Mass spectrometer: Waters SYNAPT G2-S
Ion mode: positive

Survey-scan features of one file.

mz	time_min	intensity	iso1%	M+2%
190.935	7.93	3.9e2	-	-
836.149	7.93	3.1e2	-	-
116.977	7.93	2.4e2	-	-
192.160	7.93	4.8e2	-	-
533.348	7.93	3.8e2	-	-
237.174	7.94	3.7e2	-	-
183.115	7.94	2.9e2	-	-
295.092	7.94	3.2e2	-	-
171.151	7.95	5.4e2	-	-
195.914	7.95	2.8e2	-	-
214.922	7.95	3.8e2	-	-
137.965	7.95	2.8e2	-	-
219.140	7.96	2.6e2	-	-
413.274	7.96	3.2e2	-	-
555.361	7.96	2.5e2	-	-
243.035	7.96	5.9e2	-	-
258.152	7.96	3.3e2	-	-
161.098	7.96	2.4e2	-	-
836.294	7.97	3.0e2	-	-
277.146	7.97	3.0e2	-	-
211.096	7.98	4.6e2	-	-
209.051	7.98	2.4e2	-	-
139.008	7.99	4.4e2	-	-
317.055	7.99	3.1e2	-	-
257.143	7.99	2.5e2	-	-
281.105	8.00	2.6e2	-	-
281.055	8.00	2.7e2	-	-
293.113	8.01	3.8e2	-	-
230.893	8.01	3.0e2	-	-
179.066	8.01	2.9e2	-	-
900.626	8.02	3.7e2	-	-
413.269	8.02	2.5e2	-	-
183.115	8.02	2.8e2	-	-
975.170	8.02	2.5e2	-	-
237.174	8.07	4.0e2	-	-
836.294	8.07	6.0e2	-	-
219.060	8.07	4.8e2	-	-
657.247	8.07	2.5e2	-	-
284.242	8.08	3.6e2	-	-
240.095	8.08	3.1e2	-	-
170.098	8.08	2.4e2	-	-
102.014	8.08	3.0e2	-	-
273.113	8.09	5.4e2	-	-
900.315	8.09	3.7e2	-	-
156.044	8.09	2.4e2	-	-
975.428	8.10	3.6e2	-	-
199.043	8.10	2.8e2	-	-
834.865	8.10	3.8e2	-	-
199.183	8.11	3.0e2	-	-
182.193	8.11	2.9e2	-	-
179.066	8.11	2.4e2	-	-
900.401	8.11	3.5e2	-	-
271.120	8.12	4.3e2	-	-
251.023	8.13	2.7e2	-	-
104.071	8.13	6.1e2	-	-
241.071	8.13	4.0e2	-	-
284.240	8.13	2.9e2	-	-
115.965	8.13	2.5e2	-	-
171.122	8.13	2.7e2	-	-
138.046	8.13	2.5e2	-	-
973.926	8.14	3.7e2	-	-
900.545	8.14	3.0e2	-	-
194.120	8.14	4.5e2	-	-
302.083	8.14	3.2e2	-	-
271.117	8.14	2.4e2	-	-
281.104	8.15	3.2e2	-	-
317.054	8.15	3.0e2	-	-
191.943	8.15	2.9e2	-	-
157.087	8.15	2.6e2	-	-
900.313	8.16	2.7e2	-	-
230.893	8.16	3.3e2	-	-
144.984	8.16	2.7e2	-	-
345.194	8.17	2.8e2	-	-
190.935	8.17	3.2e2	-	-
252.028	8.17	2.4e2	-	-
213.115	8.18	3.4e2	-	-
149.026	8.18	2.9e2	-	-
118.066	8.18	2.6e2	-	-
102.014	8.19	3.2e2	-	-
182.194	8.20	2.4e2	-	-
269.140	8.20	2.3e2	-	-
1063.834	8.21	4.8e2	-	-
281.055	8.21	3.4e2	-	-
118.088	8.22	2.6e2	-	-
268.912	8.22	2.4e2	-	-
252.029	8.22	4.9e2	-	-
117.092	8.22	2.5e2	-	-
178.133	8.24	3.1e2	-	-
72.937	8.24	4.4e2	-	-
261.134	8.25	3.2e2	-	-
393.184	8.25	3.1e2	-	-
347.182	8.26	5.4e2	-	-
138.045	8.26	3.2e2	-	-
252.030	8.26	4.8e2	-	-
462.275	8.26	4.3e2	-	-
144.983	8.26	3.3e2	-	-
271.121	8.27	2.5e2	-	-
256.126	8.27	2.5e2	-	-
179.110	8.27	3.5e2	-	-
137.966	8.27	2.6e2	-	-
